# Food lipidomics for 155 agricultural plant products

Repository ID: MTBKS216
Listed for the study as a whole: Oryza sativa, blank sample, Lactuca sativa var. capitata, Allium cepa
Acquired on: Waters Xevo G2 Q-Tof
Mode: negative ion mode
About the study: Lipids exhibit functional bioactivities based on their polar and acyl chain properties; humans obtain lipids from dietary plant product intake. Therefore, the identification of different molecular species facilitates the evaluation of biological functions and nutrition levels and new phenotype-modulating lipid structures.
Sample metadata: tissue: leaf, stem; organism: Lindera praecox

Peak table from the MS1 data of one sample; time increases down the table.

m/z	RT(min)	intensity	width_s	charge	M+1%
865.698	4.16	5.4e2	6	-	-
255.235	4.16	5.2e2	4	-	-
1558.128	4.16	1.9e2	9	-	-
793.535	4.16	1.7e2	4	-	-
686.476	4.18	3.0e2	14	-	-
781.611	4.18	2.8e2	3	-	-
1560.124	4.18	2.1e2	9	-	-
743.540	4.20	6.9e2	8	-	-
816.579	4.20	5.5e2	8	-	-
891.723	4.20	4.3e2	9	-	-
892.714	4.20	3.4e2	10	-	-
1004.615	4.22	5.9e2	8	-	-
950.508	4.22	5.5e2	8	-	-
1001.643	4.22	5.1e2	9	-	-
862.573	4.25	5.2e2	6	1	75
651.540	4.25	3.5e2	6	-	-
322.714	4.25	3.0e2	7	-	-
595.470	4.25	1.7e2	10	-	-
685.469	4.28	4.4e2	11	-	-
273.150	4.28	3.6e2	10	-	-
101.933	4.28	1.9e2	6	-	-
861.589	4.28	1.5e2	9	-	-
555.444	4.29	5.5e2	7	-	-
1005.625	4.29	3.2e2	9	1	96
1002.655	4.29	3.0e2	9	-	-
687.488	4.30	5.7e2	10	-	-
702.458	4.30	4.9e2	8	-	-
977.624	4.30	4.1e2	5	-	-
691.436	4.30	3.6e2	7	-	-
733.454	4.30	1.5e2	8	-	-
983.498	4.32	7.8e2	4	1	48
1031.610	4.32	4.9e2	4	-	-
863.674	4.32	3.3e2	10	-	-
466.438	4.34	7.6e2	5	-	-
1077.611	4.34	7.5e2	5	1	37
748.511	4.34	5.1e2	5	-	-
694.449	4.34	4.4e2	13	-	-
1007.640	4.34	4.4e2	4	-	-
1015.584	4.34	4.4e2	7	-	-
793.529	4.34	4.2e2	5	-	-
780.605	4.34	3.6e2	4	-	-
781.600	4.34	3.5e2	4	-	-
647.438	4.34	3.4e2	4	-	-
1001.660	4.34	2.7e2	6	-	-
696.470	4.35	7.9e2	8	1	62
745.538	4.35	6.0e2	4	-	-
794.548	4.35	2.5e2	7	-	-
191.020	4.35	2.0e2	8	-	-
820.559	4.35	5.9e2	5	-	-
144.881	4.35	4.1e2	10	-	-
699.508	4.35	2.2e2	5	-	-
756.452	4.35	1.6e2	2	-	-
766.539	4.36	7.7e2	5	-	-
768.561	4.36	5.2e2	7	-	-
861.655	4.36	2.4e2	8	-	-
845.561	4.37	8.3e2	6	1	32
712.494	4.37	4.0e2	4	-	-
827.550	4.37	3.0e2	5	-	-
889.688	4.37	2.4e2	3	-	-
833.627	4.37	2.4e2	3	-	-
1525.114	4.37	2.0e2	7	-	-
821.549	4.37	1.9e2	3	-	-
795.554	4.37	1.8e2	3	-	-
672.470	4.38	8.1e2	5	-	-
691.427	4.38	5.9e2	3	-	-
711.479	4.38	5.8e2	4	-	-
979.612	4.38	5.1e2	6	-	-
769.553	4.38	2.5e2	5	-	-
822.590	4.38	6.6e2	3	-	-
299.200	4.38	4.9e2	4	-	-
855.580	4.38	4.4e2	4	-	-
142.883	4.38	3.4e2	2	-	-
925.538	4.38	2.8e2	3	-	-
867.652	4.38	2.7e2	3	-	-
786.611	4.38	2.6e2	4	-	-
913.537	4.39	7.0e2	4	1	85
742.538	4.39	5.0e2	4	-	-
843.538	4.39	1.6e2	4	-	-
729.533	4.40	5.7e2	2	-	-
832.606	4.40	4.8e2	3	-	-
851.518	4.40	4.1e2	3	-	-
783.525	4.40	2.4e2	5	-	-
136.051	4.40	2.3e2	3	-	-
1583.130	4.40	2.1e2	4	-	-
831.578	4.40	2.0e2	3	-	-
409.443	4.41	4.4e2	4	-	-
688.488	4.41	2.7e2	4	-	-
778.552	4.42	4.3e2	9	-	-
923.518	4.42	3.7e2	5	-	-
1007.615	4.42	1.9e2	6	-	-
943.630	4.43	5.6e2	3	-	-
812.623	4.43	5.4e2	3	-	-
827.567	4.43	4.8e2	8	-	-
109.038	4.43	4.2e2	8	-	-
479.412	4.43	4.2e2	5	-	-
353.337	4.43	4.0e2	2	-	-
867.627	4.43	3.6e2	6	-	-
411.382	4.44	7.7e2	4	-	-
696.457	4.44	3.2e2	3	-	-
945.473	4.45	4.5e2	7	-	-
1045.534	4.45	4.0e2	7	-	-
983.514	4.45	3.8e2	6	-	-
1041.539	4.45	3.6e2	7	-	-
975.530	4.45	3.5e2	7	1	59
1575.975	4.45	1.9e2	5	-	-
1019.509	4.47	7.0e2	8	1	63
1022.527	4.47	4.5e2	10	-	-
996.507	4.47	3.2e2	7	-	-
985.506	4.47	2.1e2	8	-	-
1097.390	4.49	7.6e2	7	1	45
954.898	4.49	3.7e2	7	-	-
1033.544	4.49	3.4e2	8	-	-
1031.533	4.49	3.3e2	9	-	-
199.807	4.49	2.6e2	6	-	-
1087.561	4.49	1.3e2	7	-	-
1009.525	4.51	3.2e2	7	-	-
1083.372	4.51	3.0e2	7	-	-
1039.544	4.53	7.0e2	7	-	-
1015.540	4.53	6.7e2	8	-	-
195.812	4.53	5.5e2	7	-	-
996.530	4.53	3.9e2	9	-	-
1094.375	4.53	3.7e2	7	-	-
1064.500	4.53	2.9e2	5	-	-
1062.533	4.53	2.0e2	10	-	-
980.488	4.53	1.8e2	5	-	-
992.534	4.54	8.2e2	8	-	-
673.484	4.54	3.8e2	4	-	-
479.448	4.54	3.5e2	4	-	-
411.392	4.54	2.4e2	6	-	-
1072.592	4.54	1.5e2	5	-	-
597.483	4.56	2.9e2	3	-	-
820.656	4.57	8.3e2	7	-	-
821.572	4.57	5.9e2	3	-	-
841.619	4.58	2.6e2	4	-	-
793.533	4.58	2.0e2	5	-	-
813.572	4.59	5.6e2	2	-	-
1028.528	4.59	5.2e2	8	-	-
800.543	4.59	6.9e2	6	-	-
697.475	4.59	6.7e2	3	-	-
698.489	4.59	5.8e2	5	-	-
299.205	4.59	3.8e2	3	-	-
716.508	4.59	3.7e2	3	-	-
898.603	4.59	3.4e2	2	-	-
730.476	4.59	2.3e2	3	-	-
837.600	4.60	8.0e2	2	1	81
960.613	4.60	7.0e2	2	1	58
864.638	4.60	6.4e2	3	-	-
561.488	4.60	3.0e2	4	-	-
792.532	4.60	2.0e2	2	-	-
803.571	4.60	6.7e2	5	-	-
822.552	4.60	4.6e2	3	-	-
819.556	4.60	3.9e2	2	-	-
320.714	4.60	3.5e2	2	-	-
899.580	4.60	2.4e2	2	-	-
715.504	4.60	2.1e2	1	-	-
810.516	4.60	1.3e2	2	-	-
516.424	4.61	6.3e2	5	-	-
868.580	4.61	4.7e2	4	-	-
688.487	4.61	2.6e2	6	-	-
697.491	4.61	7.0e2	3	-	-
559.466	4.61	4.4e2	3	-	-
501.394	4.61	3.7e2	2	-	-
853.594	4.61	3.4e2	3	-	-
845.549	4.61	2.6e2	1	-	-
503.403	4.61	2.4e2	2	-	-
747.526	4.61	1.8e2	3	-	-
713.508	4.62	5.4e2	4	-	-
517.431	4.62	4.4e2	1	-	-
121.041	4.62	2.1e2	3	-	-
559.478	4.62	5.0e2	1	-	-
841.551	4.62	4.1e2	2	-	-
821.645	4.62	2.5e2	2	-	-
101.931	4.62	2.0e2	2	-	-
903.538	4.62	1.3e2	2	-	-
713.500	4.62	7.5e2	7	-	-
694.452	4.62	5.2e2	7	-	-
144.883	4.62	3.6e2	3	-	-
955.519	4.62	2.2e2	1	-	-
865.623	4.62	1.9e2	2	-	-
803.560	4.63	7.9e2	1	-	-
687.480	4.63	4.7e2	3	-	-
822.567	4.63	2.7e2	2	-	-
716.528	4.63	1.9e2	2	-	-
832.589	4.63	7.3e2	2	1	40
687.487	4.63	5.4e2	3	-	-
320.721	4.63	2.5e2	1	-	-
734.461	4.63	2.4e2	4	-	-
828.580	4.64	7.3e2	6	-	-
852.585	4.64	6.7e2	5	-	-
821.583	4.64	4.9e2	3	-	-
940.532	4.64	3.3e2	2	-	-
159.977	4.64	2.7e2	3	-	-
715.510	4.64	2.6e2	3	-	-
692.444	4.64	2.6e2	2	-	-
414.351	4.65	6.9e2	3	-	-
691.428	4.65	6.3e2	3	-	-
847.567	4.65	4.9e2	3	-	-
575.409	4.65	3.0e2	3	-	-
1003.503	4.65	2.3e2	2	-	-
965.641	4.65	1.6e2	2	-	-
